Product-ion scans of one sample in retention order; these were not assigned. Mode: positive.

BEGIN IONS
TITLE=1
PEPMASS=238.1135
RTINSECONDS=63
85.064 7
94.064 7
97.966 5
97.991 7
102.126 100
118.999 8
123.032 7
128.061 6
130.072 7
131.932 6
132.044 6
134.943 8
144.055 6
147.086 11
152.065 9
157.068 9
158.080 8
160.052 5
164.080 7
165.090 6
169.952 6
170.014 5
174.985 8
175.077 46
176.006 8
176.081 10
186.938 7
192.100 10
194.906 6
196.051 7
203.943 7
216.078 6
END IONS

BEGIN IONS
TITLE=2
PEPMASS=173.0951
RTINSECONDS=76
81.069 12
84.959 27
86.094 11
90.903 18
92.900 17
102.070 7
115.004 5
119.955 8
122.020 7
129.102 100
130.105 4
131.932 9
138.989 7
141.959 5
143.983 6
151.938 5
152.956 6
156.962 5
END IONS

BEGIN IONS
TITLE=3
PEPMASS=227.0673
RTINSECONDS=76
82.063 7
83.047 7
93.044 17
95.058 10
109.039 10
109.061 14
110.071 64
111.071 7
111.984 5
112.990 5
113.965 7
116.928 5
118.042 6
118.942 6
119.047 5
122.036 6
125.064 8
128.949 8
128.987 5
129.973 5
134.978 5
135.946 6
136.051 100
137.099 6
142.124 5
145.929 6
150.954 6
152.969 8
154.062 15
156.077 6
164.949 7
182.058 5
182.093 33
183.096 11
209.156 5
214.935 7
END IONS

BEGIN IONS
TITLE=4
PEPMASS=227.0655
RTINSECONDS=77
81.042 9
83.058 7
84.957 20
92.058 8
93.043 29
95.061 14
100.075 6
100.930 10
107.948 6
109.062 9
110.070 48
111.076 7
115.963 9
120.080 15
121.075 13
131.965 5
136.052 100
137.058 14
145.955 7
149.103 11
149.988 7
150.868 9
150.964 9
154.061 7
157.102 9
162.012 6
163.111 8
173.036 12
180.111 6
182.095 68
183.104 6
225.173 7
END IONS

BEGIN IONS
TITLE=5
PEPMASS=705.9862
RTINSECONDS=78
249.049 11
265.923 5
342.996 6
383.978 6
392.964 5
395.874 6
400.745 6
402.087 9
414.004 7
435.502 7
447.023 7
464.926 6
468.008 6
512.890 6
520.003 6
530.002 11
551.759 7
569.969 8
575.029 7
582.015 6
586.671 7
595.957 6
602.007 10
622.017 5
644.010 100
645.024 12
685.959 7
688.840 9
705.995 7
END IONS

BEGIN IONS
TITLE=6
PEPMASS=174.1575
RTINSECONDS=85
82.007 5
84.077 7
84.956 46
86.094 19
88.904 5
90.902 26
90.975 9
91.054 8
95.044 5
103.878 5
117.071 5
128.070 5
129.103 100
130.062 7
134.943 10
136.928 5
140.024 6
148.041 7
149.946 8
150.946 6
END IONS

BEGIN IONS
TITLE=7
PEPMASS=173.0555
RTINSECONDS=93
84.079 5
84.958 11
86.094 5
88.907 3
88.951 4
90.902 13
92.901 2
102.968 3
103.122 4
104.908 2
107.948 2
113.071 4
115.089 4
127.089 3
129.102 100
130.966 2
131.931 5
136.930 2
138.949 4
149.941 6
152.955 2
156.961 3
END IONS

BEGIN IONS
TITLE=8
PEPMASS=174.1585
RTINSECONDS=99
78.994 6
84.079 6
84.957 58
85.054 7
85.956 6
86.094 34
86.954 10
90.875 5
90.901 58
104.008 7
110.910 5
114.093 6
129.103 100
130.103 10
130.969 6
133.925 8
140.961 6
158.072 7
170.958 6
172.028 7
END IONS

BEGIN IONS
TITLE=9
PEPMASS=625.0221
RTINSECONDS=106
125.991 1
204.976 1
269.938 1
287.948 1
289.945 3
290.929 1
309.955 1
311.948 1
331.958 3
351.961 3
353.960 1
373.965 2
393.973 6
395.967 1
413.979 4
415.974 2
455.990 4
457.984 1
475.996 5
477.991 9
478.994 1
540.006 18
541.012 2
558.017 7
559.022 2
622.028 100
623.031 19
END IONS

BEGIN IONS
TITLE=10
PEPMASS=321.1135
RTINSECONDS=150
82.063 30
84.078 9
85.065 5
85.966 7
96.005 7
100.077 8
113.074 7
116.051 6
116.066 12
117.992 7
128.071 100
129.082 7
153.958 5
154.985 7
157.081 12
159.084 9
164.021 6
169.049 7
177.977 7
190.039 7
197.935 9
200.020 7
201.118 6
206.038 7
220.126 6
234.113 5
235.834 5
248.051 6
261.128 11
265.108 6
277.018 7
305.259 6
314.002 6
319.142 11
END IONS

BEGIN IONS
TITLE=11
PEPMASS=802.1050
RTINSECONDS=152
80.945 8
86.093 7
116.071 8
129.101 8
134.064 9
143.037 8
175.039 7
181.084 100
185.117 9
206.024 6
347.064 7
448.111 10
449.261 6
452.802 7
455.035 7
460.856 7
467.168 6
476.917 8
531.823 6
536.967 8
549.660 6
553.263 7
555.082 8
578.046 7
578.996 7
579.916 6
581.185 6
590.689 11
637.241 8
644.012 53
645.005 22
655.029 9
676.770 9
678.887 7
694.170 7
740.902 7
END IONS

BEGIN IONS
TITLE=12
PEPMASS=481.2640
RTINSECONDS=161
84.042 5
90.977 11
120.083 10
128.005 5
136.061 8
143.118 7
163.007 8
168.107 7
200.993 6
210.078 13
211.077 8
213.011 5
218.033 8
226.018 5
226.045 7
267.032 9
267.139 7
268.019 13
275.153 8
277.001 5
293.015 6
295.116 7
304.121 6
314.252 5
323.965 5
336.185 7
339.975 7
342.032 7
357.991 7
361.985 6
362.179 5
390.177 5
409.174 5
443.840 7
466.964 6
481.263 100
END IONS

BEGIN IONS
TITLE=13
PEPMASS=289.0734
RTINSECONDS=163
90.053 12
107.048 10
134.057 9
135.044 49
137.018 8
137.064 10
145.068 12
151.061 12
152.073 100
153.076 9
160.040 9
162.094 12
163.075 12
178.050 38
179.003 9
180.105 30
181.054 21
181.104 8
197.016 12
198.076 10
211.029 18
218.016 23
224.095 64
225.093 9
226.097 11
229.044 14
236.029 11
245.039 7
254.036 49
255.019 10
255.038 9
262.002 9
264.056 20
272.041 15
280.047 8
282.071 28
END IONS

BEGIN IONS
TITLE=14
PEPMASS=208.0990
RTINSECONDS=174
77.035 3
80.046 3
81.071 4
89.038 3
91.052 100
92.056 6
103.054 9
105.045 3
107.047 17
109.063 5
116.045 3
117.058 6
118.060 4
119.050 16
120.080 38
121.062 6
121.083 5
126.092 3
129.065 3
131.048 2
134.061 11
135.069 29
136.076 13
144.044 14
147.087 3
150.943 3
160.990 3
162.056 39
162.092 3
163.058 10
163.086 3
166.092 3
172.992 3
177.991 3
188.002 3
197.007 3
END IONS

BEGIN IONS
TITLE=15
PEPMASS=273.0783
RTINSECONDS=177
84.994 52
108.016 27
109.062 41
113.021 23
119.048 23
119.087 23
121.020 37
123.044 65
136.076 100
137.064 22
137.078 27
139.111 30
147.045 22
151.080 29
158.980 28
164.108 40
165.053 41
165.110 25
178.004 35
180.066 20
181.015 30
188.833 24
196.017 22
198.018 30
202.025 20
206.935 30
208.029 21
208.095 44
214.010 21
238.040 49
240.041 30
248.059 46
264.024 42
265.069 21
266.069 50
266.236 23
END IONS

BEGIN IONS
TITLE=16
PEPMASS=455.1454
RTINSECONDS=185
91.010 3
92.974 3
144.015 3
144.101 3
149.072 3
160.035 6
179.103 3
188.031 40
189.043 3
190.036 3
192.007 10
219.971 4
220.003 100
221.017 10
230.036 3
234.073 76
235.074 8
236.076 7
240.017 3
246.067 5
255.069 3
256.055 3
258.162 3
263.059 4
265.108 5
266.000 2
266.046 99
267.051 9
267.126 4
268.038 2
268.075 5
270.135 5
283.186 3
285.979 3
337.117 3
356.098 2
END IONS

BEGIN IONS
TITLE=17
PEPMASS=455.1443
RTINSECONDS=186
84.993 4
114.072 4
116.072 4
144.107 8
147.117 4
148.018 8
152.082 5
160.037 7
160.956 4
172.031 8
176.089 5
176.150 4
176.957 5
188.029 23
192.009 4
200.074 5
208.057 5
220.004 100
221.009 18
222.052 4
231.046 4
234.069 34
235.073 4
239.075 4
251.118 5
264.075 7
266.046 83
267.051 13
267.118 7
268.071 7
282.100 7
315.066 5
316.104 5
402.205 4
425.227 5
453.247 4
END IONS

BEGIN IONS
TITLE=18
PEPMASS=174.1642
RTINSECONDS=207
84.956 6
86.095 41
90.901 31
91.909 5
92.901 5
98.985 5
104.007 9
122.021 5
128.066 5
129.103 100
130.065 6
130.104 26
130.936 4
132.929 5
132.976 8
134.944 5
157.094 4
END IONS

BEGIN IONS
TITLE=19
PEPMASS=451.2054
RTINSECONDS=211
87.979 2
88.987 1
91.013 1
102.058 1
106.998 1
114.126 2
150.005 2
158.071 2
169.051 1
174.009 1
174.051 19
175.056 1
175.078 1
176.074 3
179.064 1
181.927 2
200.027 2
202.047 37
209.045 1
214.057 1
219.061 2
232.087 1
234.959 1
240.072 2
241.062 1
244.805 1
248.090 100
249.093 9
250.101 1
278.092 1
296.112 1
309.093 1
317.102 1
336.355 2
336.913 1
359.972 1
END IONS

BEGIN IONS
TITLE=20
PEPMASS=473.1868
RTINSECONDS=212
91.011 3
100.074 4
110.070 4
134.018 4
135.026 4
155.005 4
157.991 3
173.067 3
174.053 25
183.112 6
187.074 3
202.047 33
203.057 4
206.073 3
224.075 4
239.031 3
244.109 3
248.003 3
248.090 100
249.089 9
261.100 4
267.094 2
267.121 6
278.095 4
296.046 3
310.115 4
322.057 3
350.093 3
452.227 3
END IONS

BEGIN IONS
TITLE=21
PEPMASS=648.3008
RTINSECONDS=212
84.996 6
103.007 10
128.000 6
141.108 5
218.077 6
232.090 11
242.074 31
248.091 50
260.079 24
261.092 6
262.097 9
269.101 11
271.079 6
278.093 100
279.096 13
296.103 25
327.159 14
328.157 7
343.856 6
345.173 32
346.176 5
352.653 5
399.150 8
417.157 24
418.334 7
435.169 14
445.162 6
445.198 12
446.190 6
450.192 8
463.196 25
464.197 8
493.387 6
536.266 6
549.114 7
622.026 6
END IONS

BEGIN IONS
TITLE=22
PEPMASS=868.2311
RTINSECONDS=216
248.090 16
249.094 2
333.064 4
355.047 100
356.049 12
357.043 6
358.049 1
467.163 2
END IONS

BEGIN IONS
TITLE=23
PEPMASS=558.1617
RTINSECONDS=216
110.077 3
111.950 3
130.089 2
163.111 3
174.053 2
175.054 5
183.114 3
202.048 15
202.078 3
221.102 2
233.086 3
248.089 27
250.100 2
252.120 2
254.038 2
254.070 2
267.099 4
296.105 2
304.080 4
311.087 3
332.977 3
333.063 6
334.065 3
341.051 3
354.983 2
355.045 100
356.054 7
357.048 6
364.121 3
373.061 2
376.072 3
395.032 3
439.138 2
466.165 3
483.322 2
490.092 2
END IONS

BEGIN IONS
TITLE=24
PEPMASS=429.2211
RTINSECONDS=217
102.050 2
103.004 1
108.080 1
113.020 1
130.088 1
151.006 2
156.027 1
158.118 10
169.063 1
182.032 1
189.044 1
192.141 1
208.069 1
224.108 1
224.155 1
225.059 1
226.108 100
227.109 13
228.115 1
231.073 2
232.089 1
234.100 1
242.078 1
244.118 3
245.114 1
246.129 1
258.738 2
260.085 2
262.058 1
278.095 8
286.953 2
305.062 1
312.091 1
313.211 1
355.084 1
373.028 1
END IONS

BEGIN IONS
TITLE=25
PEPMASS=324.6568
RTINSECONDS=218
84.959 5
86.100 7
102.055 25
142.090 5
147.085 5
151.035 4
154.953 7
158.119 28
159.034 6
159.124 17
167.109 8
177.979 6
187.013 5
190.048 5
199.083 5
200.858 5
202.036 7
204.124 7
207.053 7
214.042 4
222.064 5
224.105 8
232.089 15
232.112 15
233.092 5
234.108 5
242.068 5
244.122 5
259.275 5
260.083 28
272.091 5
278.021 6
278.093 100
283.099 4
296.096 12
END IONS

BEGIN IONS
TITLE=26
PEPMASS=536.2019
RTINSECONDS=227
130.067 1
159.091 2
181.075 12
182.078 3
188.070 1
231.116 2
260.091 11
261.096 2
299.103 100
300.105 23
301.110 2
307.096 1
315.064 1
407.117 1
END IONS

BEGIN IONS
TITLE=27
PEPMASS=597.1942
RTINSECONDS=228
87.975 2
130.066 2
159.094 3
183.100 2
203.060 1
221.066 2
221.091 1
222.074 2
231.112 3
232.036 13
234.023 2
247.044 10
250.045 2
260.091 2
260.165 2
262.116 1
265.060 2
275.043 100
276.049 13
277.054 2
285.004 2
293.055 2
299.098 2
305.048 3
310.119 2
318.116 1
321.086 62
321.133 5
321.174 2
321.202 2
322.088 16
323.092 3
323.143 2
325.134 2
339.000 1
548.152 1
END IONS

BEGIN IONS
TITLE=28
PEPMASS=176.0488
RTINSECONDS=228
78.993 5
84.079 9
86.096 22
88.949 5
104.062 4
105.071 4
129.103 100
130.063 4
130.103 11
131.070 5
132.080 3
144.969 3
148.079 4
161.043 3
170.061 6
174.022 4
174.161 3
END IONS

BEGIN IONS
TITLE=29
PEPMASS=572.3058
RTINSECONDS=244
99.984 8
105.054 5
123.043 10
129.103 5
130.088 5
137.097 5
139.119 7
141.055 7
187.017 8
188.056 8
208.136 5
252.915 5
256.897 6
275.076 7
308.876 6
312.007 9
326.906 5
328.795 5
328.944 10
340.925 6
345.137 8
363.071 6
371.810 5
381.061 5
410.811 5
418.921 11
436.063 9
479.270 6
493.206 6
507.108 12
508.178 6
509.332 5
540.001 5
569.329 6
569.366 9
572.310 100
END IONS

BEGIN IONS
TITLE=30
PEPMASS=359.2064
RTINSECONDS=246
82.026 6
96.053 8
105.037 9
107.968 5
124.105 7
130.050 26
130.099 5
132.084 4
138.056 8
138.913 8
149.135 7
158.096 10
158.112 10
165.094 7
171.118 6
175.117 17
177.090 100
178.093 4
187.147 6
202.102 6
207.108 11
208.988 6
210.046 7
212.134 6
216.138 8
217.020 7
219.110 14
229.989 6
247.082 6
253.150 4
255.191 5
317.147 5
326.977 5
352.962 5
END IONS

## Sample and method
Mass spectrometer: maXis
Sample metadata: run type: standard; material: synthetic conjugated bile acid mixture (bile acids CA, CDCA, DCA, HDCA, UDCA, muricholic acids with amino acids); method: maXis Q-ToF LC-MS/MS
Project: Synthetic Conjugated Bile Acid Mixtures qtof
Accession: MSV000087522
